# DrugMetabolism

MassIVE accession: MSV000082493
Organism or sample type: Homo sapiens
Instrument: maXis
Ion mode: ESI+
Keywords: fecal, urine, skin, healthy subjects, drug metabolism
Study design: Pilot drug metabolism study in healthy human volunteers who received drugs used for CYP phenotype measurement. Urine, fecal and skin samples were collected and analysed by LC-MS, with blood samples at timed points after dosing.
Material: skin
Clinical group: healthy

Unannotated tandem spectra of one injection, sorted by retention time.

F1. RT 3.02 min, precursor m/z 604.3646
- 89.054 | 534,
- 124.077 | 202,
- 133.083 | 999,
- 177.112 | 812,
- 199.126 | 447,
- 221.137 | 619,
- 243.151 | 294,
- 277.104 | 231,
- 601.284 | 318,
- 601.851 | 198

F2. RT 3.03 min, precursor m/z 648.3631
- 331.147 | 46,
- 335.180 | 50,
- 337.105 | 999,
- 337.192 | 53,
- 338.106 | 149,
- 365.140 | 44,
- 645.346 | 56,
- 645.884 | 101,
- 646.391 | 95,
- 648.363 | 836

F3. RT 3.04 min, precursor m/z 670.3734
- 166.091 | 54,
- 353.188 | 46,
- 354.151 | 101,
- 364.211 | 41,
- 660.385 | 51,
- 667.366 | 101,
- 667.895 | 151,
- 668.397 | 90,
- 668.435 | 64,
- 670.375 | 999

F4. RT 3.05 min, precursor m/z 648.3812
- 89.059 | 54,
- 117.088 | 56,
- 133.083 | 106,
- 177.114 | 58,
- 199.125 | 53,
- 221.137 | 58,
- 337.105 | 999,
- 338.105 | 143,
- 365.144 | 55,
- 645.306 | 70

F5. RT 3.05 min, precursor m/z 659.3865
- 89.056 | 270,
- 133.082 | 485,
- 177.109 | 138,
- 181.049 | 999,
- 188.100 | 171,
- 281.160 | 145,
- 326.099 | 136,
- 343.099 | 322,
- 346.253 | 196,
- 659.386 | 173

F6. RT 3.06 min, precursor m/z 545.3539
- 89.054 | 119,
- 117.090 | 46,
- 131.104 | 157,
- 133.081 | 112,
- 175.126 | 58,
- 177.110 | 132,
- 233.078 | 110,
- 337.106 | 999,
- 338.107 | 183,
- 545.359 | 125

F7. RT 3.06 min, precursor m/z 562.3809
- 87.039 | 86,
- 131.103 | 129,
- 133.084 | 195,
- 177.111 | 110,
- 337.105 | 999,
- 338.100 | 84,
- 365.135 | 75,
- 469.931 | 74,
- 546.350 | 99,
- 562.376 | 505

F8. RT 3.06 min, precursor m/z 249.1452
- 129.050 | 33,
- 138.059 | 35,
- 145.089 | 44,
- 164.979 | 33,
- 199.097 | 47,
- 205.162 | 42,
- 209.109 | 35,
- 229.068 | 38,
- 245.115 | 62,
- 249.146 | 999

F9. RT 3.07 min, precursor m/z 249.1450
- 121.115 | 82,
- 136.108 | 91,
- 160.054 | 101,
- 174.998 | 85,
- 200.068 | 85,
- 202.002 | 88,
- 229.105 | 98,
- 230.102 | 76,
- 247.133 | 76,
- 249.148 | 999

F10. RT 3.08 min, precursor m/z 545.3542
- 89.055 | 45,
- 131.105 | 38,
- 175.133 | 42,
- 233.076 | 120,
- 335.185 | 55,
- 337.105 | 999,
- 338.109 | 106,
- 488.363 | 31,
- 525.281 | 32,
- 545.348 | 59

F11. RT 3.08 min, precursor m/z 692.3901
- 89.055 | 150,
- 133.082 | 206,
- 177.106 | 217,
- 243.157 | 268,
- 367.215 | 161,
- 381.187 | 195,
- 681.402 | 144,
- 689.336 | 237,
- 690.337 | 181,
- 692.383 | 999

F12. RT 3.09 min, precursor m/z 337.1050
- 125.089 | 8,
- 247.070 | 7,
- 256.070 | 8,
- 265.103 | 7,
- 290.149 | 7,
- 293.097 | 11,
- 304.081 | 9,
- 335.145 | 9,
- 335.177 | 24,
- 337.105 | 999

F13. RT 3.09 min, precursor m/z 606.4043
- 133.084 | 222,
- 175.131 | 173,
- 177.108 | 138,
- 293.171 | 295,
- 309.197 | 149,
- 365.133 | 154,
- 440.259 | 162,
- 589.381 | 230,
- 590.375 | 214,
- 606.404 | 999

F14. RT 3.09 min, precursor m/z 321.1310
- 135.077 | 29,
- 148.115 | 26,
- 163.102 | 40,
- 165.091 | 27,
- 205.090 | 26,
- 234.119 | 42,
- 319.055 | 24,
- 319.113 | 194,
- 319.145 | 52,
- 321.129 | 999

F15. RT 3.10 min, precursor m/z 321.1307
- 123.037 | 46,
- 203.105 | 47,
- 245.064 | 47,
- 257.190 | 50,
- 277.139 | 55,
- 286.163 | 62,
- 301.250 | 52,
- 319.121 | 108,
- 319.180 | 108,
- 321.131 | 999

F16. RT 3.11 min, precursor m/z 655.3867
- 181.045 | 45,
- 325.092 | 13,
- 337.106 | 185,
- 338.110 | 152,
- 339.110 | 36,
- 339.181 | 15,
- 343.105 | 19,
- 513.171 | 13,
- 653.148 | 19,
- 655.388 | 999

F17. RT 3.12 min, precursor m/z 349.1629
- 151.071 | 45,
- 243.014 | 47,
- 264.094 | 52,
- 307.189 | 50,
- 315.192 | 47,
- 325.950 | 48,
- 333.199 | 52,
- 347.152 | 50,
- 347.187 | 137,
- 349.162 | 999

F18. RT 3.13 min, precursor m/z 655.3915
- 184.070 | 57,
- 284.154 | 36,
- 337.105 | 382,
- 338.107 | 312,
- 423.208 | 34,
- 652.312 | 56,
- 652.345 | 36,
- 653.273 | 34,
- 653.317 | 36,
- 655.390 | 999

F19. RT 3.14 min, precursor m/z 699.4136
- 173.087 | 40,
- 181.047 | 119,
- 216.129 | 32,
- 337.105 | 30,
- 391.211 | 37,
- 426.841 | 33,
- 468.196 | 32,
- 505.283 | 32,
- 679.449 | 31,
- 699.415 | 999

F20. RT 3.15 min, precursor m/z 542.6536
- 89.054 | 171,
- 125.077 | 108,
- 133.081 | 166,
- 144.077 | 129,
- 233.080 | 274,
- 296.983 | 113,
- 333.165 | 108,
- 337.106 | 999,
- 540.287 | 129,
- 540.818 | 113

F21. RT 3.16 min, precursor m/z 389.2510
- 99.039 | 37,
- 123.055 | 25,
- 151.108 | 31,
- 266.825 | 30,
- 325.298 | 29,
- 333.097 | 27,
- 337.104 | 39,
- 338.108 | 39,
- 350.087 | 26,
- 389.252 | 999

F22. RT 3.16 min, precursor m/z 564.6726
- 89.057 | 206,
- 133.083 | 173,
- 155.099 | 113,
- 177.108 | 247,
- 199.124 | 146,
- 271.148 | 95,
- 337.105 | 999,
- 355.172 | 92,
- 550.964 | 107,
- 561.267 | 125

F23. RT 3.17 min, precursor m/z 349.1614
- 163.108 | 18,
- 165.088 | 24,
- 207.099 | 16,
- 215.009 | 14,
- 245.087 | 15,
- 334.170 | 16,
- 347.105 | 25,
- 347.138 | 22,
- 347.184 | 42,
- 349.163 | 999

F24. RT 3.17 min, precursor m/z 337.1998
- 150.117 | 27,
- 203.102 | 26,
- 205.045 | 31,
- 207.098 | 29,
- 267.046 | 32,
- 289.156 | 27,
- 335.144 | 68,
- 335.183 | 166,
- 335.215 | 46,
- 337.199 | 999

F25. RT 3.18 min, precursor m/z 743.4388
- 133.084 | 118,
- 283.174 | 94,
- 323.097 | 211,
- 355.119 | 213,
- 385.128 | 128,
- 638.840 | 98,
- 642.185 | 111,
- 731.530 | 107,
- 739.479 | 109,
- 743.442 | 999

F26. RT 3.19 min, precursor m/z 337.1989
- 111.083 | 24,
- 137.023 | 26,
- 150.100 | 31,
- 171.002 | 33,
- 271.072 | 25,
- 295.048 | 24,
- 318.090 | 25,
- 335.060 | 25,
- 335.182 | 185,
- 337.199 | 999

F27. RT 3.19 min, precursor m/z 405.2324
- 162.964 | 81,
- 166.087 | 90,
- 207.102 | 90,
- 227.124 | 92,
- 301.189 | 83,
- 362.339 | 79,
- 387.199 | 106,
- 403.176 | 169,
- 403.228 | 102,
- 405.230 | 999

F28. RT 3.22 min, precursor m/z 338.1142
- 123.080 | 999,
- 204.129 | 524,
- 217.129 | 524,
- 232.118 | 508,
- 262.065 | 573,
- 282.086 | 492,
- 298.075 | 524,
- 306.075 | 622,
- 336.145 | 688,
- 336.184 | 721

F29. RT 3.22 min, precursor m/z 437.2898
- 209.082 | 118,
- 233.082 | 69,
- 265.140 | 97,
- 321.174 | 78,
- 367.038 | 75,
- 419.236 | 66,
- 419.284 | 109,
- 420.669 | 67,
- 435.238 | 999,
- 437.288 | 702

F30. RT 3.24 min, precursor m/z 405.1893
- 89.060 | 77,
- 135.074 | 114,
- 163.072 | 81,
- 171.102 | 83,
- 229.104 | 100,
- 243.144 | 83,
- 387.201 | 287,
- 403.173 | 125,
- 403.235 | 89,
- 405.188 | 999

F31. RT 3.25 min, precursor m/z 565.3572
- 133.084 | 178,
- 325.926 | 130,
- 336.194 | 159,
- 337.102 | 386,
- 338.101 | 159,
- 365.189 | 149,
- 369.156 | 165,
- 371.149 | 195,
- 563.281 | 130,
- 563.354 | 999

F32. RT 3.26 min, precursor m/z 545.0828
- 90.063 | 51,
- 124.073 | 74,
- 233.075 | 85,
- 254.144 | 62,
- 333.094 | 60,
- 335.181 | 121,
- 337.105 | 999,
- 338.111 | 160,
- 349.215 | 57,
- 489.344 | 53

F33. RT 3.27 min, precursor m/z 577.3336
- 233.075 | 174,
- 261.109 | 400,
- 265.143 | 222,
- 337.106 | 999,
- 338.110 | 166,
- 365.132 | 785,
- 366.141 | 182,
- 575.312 | 305,
- 575.344 | 297,
- 577.340 | 404

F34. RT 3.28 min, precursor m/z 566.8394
- 124.074 | 159,
- 165.089 | 156,
- 221.141 | 220,
- 254.143 | 184,
- 337.106 | 999,
- 338.108 | 303,
- 365.138 | 203,
- 563.347 | 161,
- 564.366 | 242,
- 565.295 | 498

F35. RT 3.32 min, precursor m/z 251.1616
- 149.047 | 113,
- 157.098 | 99,
- 161.011 | 75,
- 169.127 | 139,
- 189.112 | 84,
- 197.023 | 78,
- 219.072 | 75,
- 229.069 | 110,
- 230.046 | 81,
- 251.162 | 999

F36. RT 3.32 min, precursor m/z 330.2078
- 144.990 | 286,
- 149.057 | 629,
- 163.124 | 97,
- 188.128 | 88,
- 275.165 | 128,
- 277.216 | 88,
- 295.191 | 90,
- 307.221 | 93,
- 317.082 | 90,
- 330.206 | 999

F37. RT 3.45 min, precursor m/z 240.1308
- 105.029 | 208,
- 117.087 | 121,
- 163.073 | 999,
- 164.076 | 90

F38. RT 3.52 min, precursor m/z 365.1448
- 158.107 | 216,
- 169.011 | 210,
- 191.180 | 254,
- 223.107 | 267,
- 251.128 | 223,
- 284.134 | 344,
- 296.138 | 216,
- 317.147 | 204,
- 363.180 | 630,
- 363.214 | 999

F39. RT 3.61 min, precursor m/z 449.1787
- 131.083 | 33,
- 133.060 | 37,
- 203.123 | 33,
- 241.138 | 44,
- 276.193 | 43,
- 307.149 | 34,
- 333.086 | 47,
- 447.245 | 49,
- 447.279 | 80,
- 449.178 | 999

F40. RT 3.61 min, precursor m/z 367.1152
- 123.108 | 34,
- 180.983 | 35,
- 259.254 | 31,
- 273.101 | 39,
- 307.194 | 31,
- 334.249 | 36,
- 365.135 | 999,
- 365.196 | 135,
- 365.236 | 60,
- 367.115 | 169

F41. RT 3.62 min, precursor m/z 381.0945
- 149.048 | 140,
- 227.134 | 79,
- 233.076 | 473,
- 279.126 | 115,
- 311.190 | 99,
- 324.124 | 83,
- 361.236 | 81,
- 361.673 | 75,
- 379.198 | 87,
- 381.096 | 999

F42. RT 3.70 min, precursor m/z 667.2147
- 335.182 | 39,
- 337.105 | 406,
- 338.108 | 161,
- 353.100 | 999,
- 354.104 | 233,
- 665.318 | 31,
- 665.364 | 53,
- 665.449 | 35

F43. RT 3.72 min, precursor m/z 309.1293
- 111.112 | 82,
- 123.040 | 87,
- 162.981 | 82,
- 214.050 | 84,
- 223.062 | 84,
- 265.177 | 115,
- 291.178 | 144,
- 293.206 | 135,
- 307.150 | 84,
- 309.132 | 999

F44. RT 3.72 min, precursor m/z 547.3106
- 125.092 | 90,
- 227.125 | 103,
- 233.079 | 175,
- 337.104 | 999,
- 338.105 | 349,
- 359.211 | 126,
- 415.236 | 82,
- 529.297 | 121,
- 545.285 | 130,
- 545.336 | 235

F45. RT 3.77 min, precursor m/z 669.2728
- 227.142 | 37,
- 337.105 | 47,
- 353.104 | 50,
- 489.215 | 34,
- 549.230 | 73,
- 550.248 | 33,
- 609.260 | 213,
- 610.253 | 86,
- 667.367 | 35,
- 669.273 | 999

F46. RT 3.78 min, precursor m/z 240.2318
- 105.029 | 49,
- 117.085 | 22,
- 119.091 | 23,
- 137.091 | 40,
- 149.123 | 21,
- 163.075 | 176,
- 183.180 | 23,
- 186.090 | 18,
- 211.121 | 22,
- 240.231 | 999

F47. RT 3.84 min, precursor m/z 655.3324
- 177.110 | 75,
- 227.127 | 95,
- 335.183 | 118,
- 337.107 | 999,
- 337.228 | 123,
- 338.110 | 842,
- 652.404 | 208,
- 653.348 | 443,
- 653.413 | 193,
- 655.327 | 252

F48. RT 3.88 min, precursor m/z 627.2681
- 421.182 | 152,
- 454.173 | 168,
- 565.226 | 221,
- 623.038 | 280,
- 624.038 | 999,
- 624.323 | 184,
- 625.240 | 286,
- 625.316 | 305,
- 625.343 | 286,
- 627.268 | 797

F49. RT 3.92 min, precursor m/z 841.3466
- 339.196 | 17,
- 340.198 | 10,
- 422.197 | 11,
- 601.255 | 21,
- 661.284 | 16,
- 721.304 | 43,
- 722.302 | 15,
- 781.323 | 161,
- 782.326 | 70,
- 841.345 | 999

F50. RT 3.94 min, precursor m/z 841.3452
- 279.173 | 37,
- 399.217 | 38,
- 541.237 | 25,
- 601.264 | 21,
- 661.290 | 25,
- 721.306 | 61,
- 781.324 | 176,
- 782.328 | 65,
- 783.330 | 29,
- 841.345 | 999

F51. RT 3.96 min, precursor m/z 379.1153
- 123.073 | 68,
- 149.084 | 71,
- 177.039 | 80,
- 225.147 | 68,
- 247.127 | 115,
- 317.003 | 71,
- 346.159 | 73,
- 360.228 | 111,
- 377.196 | 97,
- 379.115 | 999

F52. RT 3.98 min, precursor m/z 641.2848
- 227.127 | 187,
- 337.104 | 121,
- 453.181 | 203,
- 471.192 | 106,
- 637.399 | 83,
- 637.909 | 69,
- 638.351 | 68,
- 638.394 | 116,
- 639.346 | 109,
- 641.287 | 999

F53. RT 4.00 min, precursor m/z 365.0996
- 115.054 | 23,
- 125.094 | 21,
- 127.106 | 30,
- 180.990 | 81,
- 213.119 | 25,
- 237.050 | 54,
- 270.232 | 21,
- 329.078 | 28,
- 363.213 | 36,
- 365.102 | 999

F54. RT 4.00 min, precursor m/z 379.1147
- 139.038 | 44,
- 149.055 | 132,
- 169.099 | 57,
- 195.174 | 46,
- 200.018 | 55,
- 231.072 | 46,
- 287.116 | 47,
- 350.211 | 49,
- 377.194 | 82,
- 379.115 | 999

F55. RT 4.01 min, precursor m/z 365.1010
- 110.100 | 60,
- 180.982 | 237,
- 198.993 | 63,
- 203.142 | 60,
- 223.135 | 57,
- 237.053 | 98,
- 272.112 | 63,
- 285.216 | 58,
- 362.657 | 66,
- 365.100 | 999

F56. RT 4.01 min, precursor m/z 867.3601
- 221.132 | 33,
- 365.216 | 47,
- 437.200 | 43,
- 451.225 | 32,
- 455.187 | 33,
- 597.592 | 46,
- 807.348 | 156,
- 808.348 | 35,
- 865.501 | 63,
- 867.359 | 999

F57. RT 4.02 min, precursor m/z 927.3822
- 365.210 | 32,
- 366.220 | 20,
- 687.305 | 17,
- 747.319 | 15,
- 807.339 | 50,
- 867.368 | 115,
- 868.363 | 48,
- 869.366 | 16,
- 923.433 | 18,
- 927.382 | 999

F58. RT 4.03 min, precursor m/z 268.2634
- 83.077 | 61,
- 119.092 | 34,
- 121.099 | 35,
- 191.181 | 43,
- 225.120 | 32,
- 227.083 | 35,
- 235.205 | 36,
- 249.149 | 55,
- 251.096 | 31,
- 268.262 | 999

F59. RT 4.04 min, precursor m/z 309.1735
- 81.068 | 194,
- 85.096 | 399,
- 95.081 | 284,
- 99.074 | 146,
- 100.073 | 128,
- 183.173 | 999,
- 225.145 | 128,
- 291.197 | 246,
- 293.218 | 153,
- 307.206 | 170

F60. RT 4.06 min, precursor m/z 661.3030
- 227.126 | 45,
- 351.227 | 44,
- 353.138 | 999,
- 354.139 | 153,
- 355.137 | 80,
- 415.240 | 42,
- 470.251 | 71,
- 471.251 | 58,
- 640.346 | 56,
- 659.354 | 109

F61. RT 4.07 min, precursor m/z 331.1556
- 95.079 | 137,
- 147.112 | 70,
- 148.984 | 999,
- 149.057 | 163,
- 155.108 | 73,
- 176.155 | 64,
- 253.104 | 60,
- 295.225 | 97,
- 311.219 | 66,
- 331.154 | 159

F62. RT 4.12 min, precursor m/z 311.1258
- 141.125 | 106,
- 142.933 | 229,
- 155.105 | 229,
- 249.224 | 310,
- 250.219 | 120,
- 275.206 | 106,
- 277.212 | 169,
- 293.208 | 207,
- 294.229 | 120,
- 311.128 | 999

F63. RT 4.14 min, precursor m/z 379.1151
- 125.106 | 56,
- 150.062 | 38,
- 151.061 | 43,
- 205.127 | 42,
- 359.256 | 76,
- 366.686 | 41,
- 377.229 | 160,
- 377.303 | 39,
- 377.322 | 39,
- 379.116 | 999

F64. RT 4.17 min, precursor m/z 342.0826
- 105.029 | 913,
- 106.032 | 81,
- 149.057 | 960,
- 150.061 | 119,
- 238.997 | 147,
- 265.015 | 130,
- 283.026 | 999,
- 284.029 | 144,
- 285.026 | 78,
- 342.081 | 164

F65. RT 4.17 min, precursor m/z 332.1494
- 105.029 | 43,
- 149.057 | 999,
- 150.060 | 105

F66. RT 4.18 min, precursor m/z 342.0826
- 105.029 | 821,
- 149.057 | 999,
- 212.982 | 84,
- 238.999 | 219,
- 265.015 | 187,
- 283.026 | 842,
- 284.030 | 112,
- 285.025 | 106,
- 340.114 | 136,
- 342.083 | 113

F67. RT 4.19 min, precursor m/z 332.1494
- 105.029 | 71,
- 149.057 | 999,
- 150.060 | 100,
- 268.262 | 33,
- 269.266 | 105

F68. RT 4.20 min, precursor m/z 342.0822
- 105.030 | 897,
- 149.057 | 955,
- 150.060 | 140,
- 163.074 | 222,
- 238.997 | 138,
- 281.031 | 127,
- 283.027 | 999,
- 284.028 | 166,
- 340.114 | 108,
- 342.084 | 157

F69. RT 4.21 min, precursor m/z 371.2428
- 125.094 | 165,
- 127.108 | 173,
- 149.057 | 415,
- 171.097 | 127,
- 189.115 | 130,
- 227.145 | 116,
- 268.261 | 154,
- 359.010 | 83,
- 369.381 | 143,
- 371.240 | 999

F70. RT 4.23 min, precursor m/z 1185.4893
- 885.407 | 20,
- 945.411 | 21,
- 946.411 | 19,
- 1006.435 | 24,
- 1065.450 | 32,
- 1066.452 | 23,
- 1125.476 | 77,
- 1126.448 | 24,
- 1126.498 | 25,
- 1185.492 | 999

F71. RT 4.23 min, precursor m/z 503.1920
- 105.029 | 76,
- 149.057 | 999,
- 150.061 | 75,
- 193.083 | 178,
- 194.085 | 33,
- 293.102 | 49,
- 337.130 | 108

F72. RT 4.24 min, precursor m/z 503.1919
- 105.029 | 60,
- 149.056 | 999,
- 150.061 | 74,
- 193.086 | 184,
- 293.102 | 48,
- 337.128 | 105,
- 501.282 | 52,
- 501.310 | 37,
- 501.344 | 36

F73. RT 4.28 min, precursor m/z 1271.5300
- 709.351 | 14,
- 1091.475 | 17,
- 1151.461 | 19,
- 1152.503 | 13,
- 1211.505 | 77,
- 1212.525 | 26,
- 1213.542 | 19,
- 1267.552 | 14,
- 1269.486 | 18,
- 1271.529 | 999

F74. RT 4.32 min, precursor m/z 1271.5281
- 1091.495 | 18,
- 1092.471 | 13,
- 1151.480 | 47,
- 1152.489 | 23,
- 1153.511 | 16,
- 1211.506 | 68,
- 1212.506 | 30,
- 1213.511 | 13,
- 1215.554 | 14,
- 1271.526 | 999

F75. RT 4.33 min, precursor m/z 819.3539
- 183.110 | 76,
- 337.104 | 54,
- 503.213 | 66,
- 505.311 | 136,
- 518.177 | 60,
- 759.338 | 124,
- 760.335 | 65,
- 815.489 | 77,
- 817.501 | 107,
- 819.355 | 999

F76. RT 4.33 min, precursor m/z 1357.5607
- 1057.457 | 16,
- 1177.504 | 11,
- 1178.488 | 11,
- 1179.521 | 14,
- 1237.533 | 28,
- 1238.524 | 21,
- 1297.535 | 93,
- 1298.541 | 36,
- 1299.567 | 18,
- 1357.564 | 999

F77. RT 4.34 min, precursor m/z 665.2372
- 337.106 | 585,
- 338.105 | 74,
- 351.120 | 999,
- 352.124 | 288,
- 663.335 | 37

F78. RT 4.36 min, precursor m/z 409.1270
- 143.033 | 54,
- 164.081 | 60,
- 185.136 | 56,
- 207.067 | 54,
- 295.223 | 79,
- 351.164 | 56,
- 405.165 | 76,
- 407.143 | 125,
- 407.235 | 66,
- 409.125 | 999

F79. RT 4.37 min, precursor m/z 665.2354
- 337.106 | 780,
- 338.109 | 132,
- 351.120 | 999,
- 352.122 | 191,
- 353.121 | 51,
- 663.443 | 81

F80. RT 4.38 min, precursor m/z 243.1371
- 131.081 | 77,
- 155.025 | 91,
- 183.140 | 82,
- 243.137 | 999

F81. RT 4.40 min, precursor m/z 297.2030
- 118.092 | 185,
- 123.113 | 271,
- 127.069 | 202,
- 177.068 | 202,
- 267.220 | 220,
- 273.103 | 243,
- 277.218 | 271,
- 278.217 | 231,
- 279.225 | 196,
- 297.203 | 999

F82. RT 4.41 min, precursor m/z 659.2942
- 117.086 | 47,
- 133.084 | 61,
- 326.141 | 35,
- 337.106 | 285,
- 345.181 | 999,
- 346.185 | 280,
- 347.165 | 71,
- 365.134 | 81,
- 657.383 | 50,
- 657.409 | 58

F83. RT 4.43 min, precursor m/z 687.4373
- 89.054 | 339,
- 103.072 | 169,
- 147.097 | 173,
- 177.122 | 139,
- 203.130 | 139,
- 221.136 | 202,
- 287.842 | 139,
- 358.148 | 229,
- 685.370 | 202,
- 687.442 | 999

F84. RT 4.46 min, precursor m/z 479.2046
- 123.040 | 66,
- 249.119 | 49,
- 298.185 | 62,
- 327.864 | 45,
- 365.134 | 45,
- 443.124 | 45,
- 475.244 | 56,
- 477.238 | 47,
- 477.310 | 107,
- 479.204 | 999

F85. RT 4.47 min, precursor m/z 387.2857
- 87.040 | 176,
- 108.082 | 999,
- 113.961 | 96,
- 137.104 | 269,
- 166.124 | 125,
- 175.132 | 157,
- 257.090 | 104,
- 269.139 | 229,
- 342.664 | 146,
- 349.198 | 93

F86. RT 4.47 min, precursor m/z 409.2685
- 178.132 | 35,
- 183.102 | 39,
- 270.205 | 39,
- 362.131 | 80,
- 367.144 | 37,
- 391.295 | 67,
- 406.767 | 112,
- 407.158 | 39,
- 407.232 | 60,
- 409.267 | 999

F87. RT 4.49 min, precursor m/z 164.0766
- 105.029 | 999,
- 106.032 | 163,
- 164.076 | 350

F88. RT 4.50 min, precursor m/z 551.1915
- 105.030 | 44,
- 149.057 | 999,
- 150.061 | 130,
- 193.085 | 347,
- 194.087 | 40,
- 341.101 | 71,
- 385.127 | 47,
- 548.374 | 44,
- 549.342 | 37,
- 549.379 | 36

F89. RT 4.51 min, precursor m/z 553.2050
- 102.062 | 57,
- 149.057 | 637,
- 150.060 | 72,
- 177.110 | 64,
- 193.081 | 196,
- 333.096 | 90,
- 550.325 | 77,
- 551.320 | 111,
- 551.564 | 48,
- 553.204 | 999

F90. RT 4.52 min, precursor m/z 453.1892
- 145.117 | 22,
- 155.073 | 21,
- 163.134 | 22,
- 217.107 | 20,
- 317.194 | 26,
- 393.159 | 70,
- 411.172 | 38,
- 435.329 | 20,
- 437.342 | 26,
- 453.189 | 999

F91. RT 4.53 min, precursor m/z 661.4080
- 89.054 | 551,
- 124.076 | 313,
- 133.082 | 999,
- 177.112 | 777,
- 199.125 | 301,
- 221.137 | 469,
- 247.206 | 378,
- 265.164 | 269,
- 291.235 | 287,
- 365.135 | 436

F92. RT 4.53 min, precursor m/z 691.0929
- 89.056 | 906,
- 133.082 | 999,
- 148.984 | 339,
- 166.088 | 388,
- 177.111 | 854,
- 221.138 | 483,
- 359.188 | 787,
- 688.718 | 282,
- 689.055 | 460,
- 689.266 | 537

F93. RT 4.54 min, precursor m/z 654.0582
- 89.055 | 89,
- 133.083 | 169,
- 177.110 | 125,
- 188.100 | 94,
- 210.115 | 90,
- 221.138 | 93,
- 333.217 | 70,
- 337.104 | 71,
- 652.396 | 146,
- 654.050 | 999

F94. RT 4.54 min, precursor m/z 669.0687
- 89.054 | 403,
- 102.064 | 252,
- 133.082 | 999,
- 177.110 | 610,
- 188.101 | 424,
- 221.137 | 264,
- 232.129 | 449,
- 666.720 | 264,
- 667.066 | 557,
- 667.408 | 647

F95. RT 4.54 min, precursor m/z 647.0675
- 85.095 | 285,
- 89.054 | 781,
- 124.076 | 252,
- 133.082 | 999,
- 144.074 | 227,
- 155.097 | 240,
- 177.109 | 627,
- 221.140 | 264,
- 291.233 | 322,
- 311.202 | 224

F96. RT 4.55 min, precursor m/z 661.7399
- 89.054 | 380,
- 133.082 | 421,
- 177.110 | 289,
- 199.124 | 148,
- 210.118 | 125,
- 221.135 | 206,
- 243.149 | 184,
- 333.213 | 141,
- 365.136 | 999,
- 366.138 | 152

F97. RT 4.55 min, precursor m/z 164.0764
- 105.029 | 999,
- 106.032 | 104,
- 164.076 | 328

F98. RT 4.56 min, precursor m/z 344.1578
- 105.029 | 134,
- 163.073 | 999,
- 164.076 | 107

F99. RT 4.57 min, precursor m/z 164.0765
- 105.029 | 999,
- 106.033 | 99,
- 164.076 | 333

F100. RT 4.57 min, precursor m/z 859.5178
- 89.055 | 22,
- 133.082 | 53,
- 177.111 | 32,
- 247.204 | 18,
- 291.231 | 19,
- 855.566 | 16,
- 856.502 | 35,
- 857.033 | 137,
- 857.535 | 148,
- 859.512 | 999

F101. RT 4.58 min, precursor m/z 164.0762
- 105.029 | 999,
- 106.032 | 108,
- 164.076 | 330

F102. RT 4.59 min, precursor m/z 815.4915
- 89.054 | 31,
- 133.084 | 76,
- 177.110 | 53,
- 221.138 | 23,
- 247.204 | 23,
- 291.231 | 34,
- 812.480 | 61,
- 813.005 | 162,
- 813.511 | 147,
- 815.487 | 999

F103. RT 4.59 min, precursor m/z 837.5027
- 133.082 | 73,
- 166.089 | 22,
- 177.111 | 41,
- 221.138 | 35,
- 247.207 | 24,
- 291.231 | 24,
- 834.492 | 48,
- 835.019 | 146,
- 835.517 | 174,
- 837.499 | 999

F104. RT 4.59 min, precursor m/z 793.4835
- 89.054 | 41,
- 133.083 | 82,
- 177.111 | 75,
- 221.136 | 35,
- 265.165 | 29,
- 291.231 | 49,
- 790.463 | 61,
- 790.992 | 165,
- 791.492 | 144,
- 793.473 | 999

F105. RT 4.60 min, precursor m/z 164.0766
- 105.029 | 999,
- 106.034 | 79,
- 164.077 | 304

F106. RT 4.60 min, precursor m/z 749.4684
- 89.055 | 469,
- 133.083 | 942,
- 177.111 | 642,
- 221.137 | 549,
- 243.150 | 289,
- 247.206 | 288,
- 291.231 | 399,
- 746.439 | 433,
- 746.965 | 999,
- 747.466 | 847

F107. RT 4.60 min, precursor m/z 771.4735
- 89.054 | 367,
- 133.083 | 582,
- 177.110 | 439,
- 221.137 | 310,
- 243.149 | 233,
- 247.204 | 216,
- 291.233 | 333,
- 768.452 | 390,
- 768.978 | 999,
- 769.480 | 862

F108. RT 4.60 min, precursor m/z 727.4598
- 89.054 | 544,
- 133.083 | 999,
- 177.110 | 896,
- 221.137 | 544,
- 243.151 | 337,
- 291.232 | 470,
- 724.424 | 464,
- 724.952 | 911,
- 725.458 | 752,
- 725.958 | 295

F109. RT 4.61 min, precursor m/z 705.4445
- 133.083 | 34,
- 365.136 | 999,
- 366.140 | 201,
- 702.941 | 33

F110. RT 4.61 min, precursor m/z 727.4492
- 89.055 | 362,
- 133.083 | 718,
- 177.110 | 573,
- 199.124 | 288,
- 221.137 | 442,
- 265.166 | 226,
- 291.232 | 309,
- 724.424 | 372,
- 724.953 | 999,
- 725.458 | 864

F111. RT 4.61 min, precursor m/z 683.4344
- 89.054 | 460,
- 133.083 | 999,
- 177.110 | 915,
- 199.125 | 421,
- 221.138 | 562,
- 243.151 | 415,
- 247.206 | 291,
- 291.232 | 469,
- 680.927 | 729,
- 681.430 | 512

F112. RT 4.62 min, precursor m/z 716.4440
- 89.054 | 682,
- 133.083 | 999,
- 166.088 | 426,
- 177.110 | 639,
- 247.206 | 316,
- 254.141 | 416,
- 291.230 | 509,
- 713.410 | 400,
- 713.911 | 337,
- 716.445 | 513

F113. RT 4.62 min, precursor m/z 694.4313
- 89.055 | 706,
- 133.082 | 999,
- 144.074 | 519,
- 166.087 | 580,
- 177.111 | 758,
- 188.101 | 440,
- 210.116 | 446,
- 247.205 | 379,
- 291.230 | 507,
- 694.435 | 464

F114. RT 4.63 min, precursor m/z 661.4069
- 89.055 | 550,
- 133.083 | 999,
- 177.110 | 780,
- 199.125 | 331,
- 221.138 | 466,
- 247.206 | 342,
- 291.232 | 514,
- 658.386 | 500,
- 658.912 | 943,
- 659.418 | 690

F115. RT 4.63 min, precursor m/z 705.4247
- 89.055 | 30,
- 133.082 | 54,
- 177.110 | 51,
- 221.137 | 38,
- 365.136 | 270,
- 366.139 | 47,
- 702.412 | 35,
- 702.942 | 108,
- 703.444 | 98,
- 705.421 | 999

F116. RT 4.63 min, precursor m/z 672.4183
- 89.054 | 712,
- 133.082 | 999,
- 177.109 | 807,
- 210.116 | 439,
- 232.129 | 421,
- 247.203 | 371,
- 291.231 | 521,
- 669.382 | 483,
- 669.884 | 407,
- 672.422 | 444

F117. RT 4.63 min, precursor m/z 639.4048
- 89.055 | 531,
- 133.083 | 999,
- 177.110 | 841,
- 199.125 | 337,
- 221.138 | 509,
- 247.205 | 355,
- 291.231 | 451,
- 636.375 | 354,
- 636.901 | 873,
- 637.403 | 600

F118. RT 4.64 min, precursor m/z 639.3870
- 89.055 | 37,
- 133.083 | 64,
- 177.110 | 68,
- 199.124 | 28,
- 221.136 | 35,
- 291.230 | 29,
- 636.374 | 40,
- 636.904 | 104,
- 637.405 | 66,
- 639.382 | 999
